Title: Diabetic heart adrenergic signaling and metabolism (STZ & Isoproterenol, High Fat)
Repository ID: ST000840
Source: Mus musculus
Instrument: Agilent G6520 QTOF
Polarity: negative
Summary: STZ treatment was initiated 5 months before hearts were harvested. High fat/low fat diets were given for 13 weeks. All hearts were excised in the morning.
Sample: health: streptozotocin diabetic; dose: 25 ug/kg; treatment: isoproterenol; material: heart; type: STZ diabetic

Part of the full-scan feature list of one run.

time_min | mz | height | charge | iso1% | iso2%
15.68 | 167.027 | 9.8e2 | - | - | -
15.70 | 78.953 | 2.0e3 | - | - | -
15.70 | 828.959 | 1.3e3 | - | - | -
15.70 | 145.051 | 1.3e3 | - | - | -
15.70 | 288.051 | 1.2e3 | - | - | -
15.70 | 228.086 | 1.1e3 | - | - | -
15.71 | 242.066 | 2.2e3 | - | - | -
15.71 | 122.972 | 2.2e3 | - | - | -
15.71 | 247.028 | 1.9e3 | - | - | -
15.71 | 489.255 | 1.9e3 | 1 | 34 | -
15.71 | 244.044 | 8.9e2 | - | - | -
15.73 | 329.053 | 1.2e3 | - | - | -
15.75 | 143.036 | 1.7e3 | - | - | -
15.75 | 381.969 | 1.1e3 | - | - | -
15.75 | 288.052 | 1.0e3 | - | - | -
15.75 | 167.025 | 8.5e2 | - | - | -
15.76 | 470.235 | 1.6e3 | - | - | -
15.76 | 95.954 | 1.0e3 | - | - | -
15.76 | 513.267 | 9.4e2 | - | - | -
15.76 | 529.264 | 9.4e2 | - | - | -
15.76 | 444.221 | 8.6e2 | - | - | -
15.78 | 401.973 | 1.0e3 | - | - | -
15.80 | 215.021 | 1.0e3 | - | - | -
15.80 | 254.062 | 9.4e2 | - | - | -
15.81 | 309.060 | 8.5e2 | - | - | -
15.85 | 345.069 | 1.7e3 | - | - | -
15.85 | 513.273 | 1.2e3 | - | - | -
15.86 | 128.026 | 2.2e3 | - | - | -
15.86 | 325.009 | 1.5e3 | - | - | -
15.86 | 501.243 | 1.1e3 | - | - | -
15.90 | 255.061 | 1.6e3 | - | - | -
15.91 | 210.914 | 8.8e2 | - | - | -
15.93 | 194.894 | 8.7e2 | - | - | -
15.95 | 447.251 | 9.3e2 | - | - | -
15.98 | 122.964 | 1.3e3 | - | - | -
16.00 | 249.020 | 1.0e3 | - | - | -
16.05 | 449.268 | 9.4e2 | - | - | -
16.09 | 447.254 | 1.0e3 | - | - | -
16.09 | 463.249 | 9.1e2 | - | - | -
16.11 | 345.071 | 1.5e3 | 1 | 33 | -
16.11 | 122.962 | 1.3e3 | - | - | -
16.11 | 444.219 | 8.4e2 | - | - | -
16.13 | 280.222 | 9.8e2 | - | - | -
16.16 | 449.271 | 9.8e2 | - | - | -
16.16 | 503.252 | 9.4e2 | - | - | -
16.19 | 714.136 | 1.6e3 | 1 | 36 | -
16.19 | 234.911 | 8.7e2 | - | - | -
16.21 | 472.233 | 8.3e2 | - | - | -
16.23 | 215.020 | 8.3e2 | - | - | -
16.24 | 325.010 | 1.6e3 | - | - | -
16.26 | 196.894 | 9.4e2 | - | - | -
16.28 | 249.020 | 1.1e3 | - | - | -
16.28 | 916.431 | 9.0e2 | 2 | 118 | -
16.29 | 78.953 | 2.7e3 | - | - | -
16.29 | 116.955 | 9.7e2 | - | - | -
16.31 | 161.983 | 1.2e3 | - | - | -
16.33 | 233.913 | 1.4e3 | - | - | -
16.34 | 197.956 | 1.2e3 | - | - | -
16.34 | 177.956 | 8.5e2 | - | - | -
16.36 | 194.897 | 1.2e3 | - | - | -
16.39 | 156.929 | 9.7e2 | - | - | -
16.39 | 327.005 | 8.6e2 | - | - | -
16.44 | 274.038 | 1.2e3 | - | - | -
16.58 | 173.946 | 8.9e2 | - | - | -
16.58 | 515.259 | 8.7e2 | - | - | -
16.64 | 489.255 | 1.6e3 | - | - | -
16.64 | 196.894 | 8.8e2 | - | - | -
16.66 | 488.259 | 9.2e2 | - | - | -
16.68 | 116.949 | 1.0e3 | - | - | -
16.69 | 714.136 | 2.6e3 | - | - | -
16.73 | 258.906 | 1.8e3 | - | - | -
16.73 | 122.959 | 1.5e3 | - | - | -
16.76 | 449.268 | 9.6e2 | - | - | -
16.76 | 715.142 | 9.6e2 | - | - | -
16.82 | 325.007 | 1.8e3 | - | - | -
16.82 | 249.022 | 9.4e2 | - | - | -
16.82 | 174.944 | 9.3e2 | - | - | -
16.84 | 132.926 | 1.0e3 | - | - | -
16.89 | 449.274 | 1.1e3 | - | - | -
16.89 | 434.274 | 1.1e3 | - | - | -
16.89 | 196.895 | 9.6e2 | - | - | -
16.96 | 470.236 | 9.5e2 | - | - | -
17.01 | 214.902 | 1.2e3 | - | - | -
17.07 | 116.951 | 1.1e3 | - | - | -
17.07 | 196.892 | 9.0e2 | - | - | -
17.09 | 447.253 | 1.1e3 | - | - | -
17.11 | 489.257 | 1.5e3 | - | - | -
17.11 | 272.075 | 9.3e2 | - | - | -
17.11 | 256.223 | 8.9e2 | - | - | -
17.12 | 503.254 | 1.1e3 | - | - | -
17.14 | 328.037 | 9.3e2 | - | - | -
17.16 | 515.262 | 8.3e2 | - | - | -
17.21 | 325.009 | 1.5e3 | 1 | 26 | -
17.22 | 196.894 | 9.0e2 | - | - | -
17.24 | 328.043 | 9.9e2 | - | - | -
17.26 | 581.343 | 8.7e2 | 1 | 45 | -
17.29 | 156.934 | 9.4e2 | - | - | -
17.34 | 345.072 | 1.2e3 | - | - | -
17.34 | 463.250 | 9.8e2 | - | - | -
17.37 | 214.905 | 1.1e3 | - | - | -
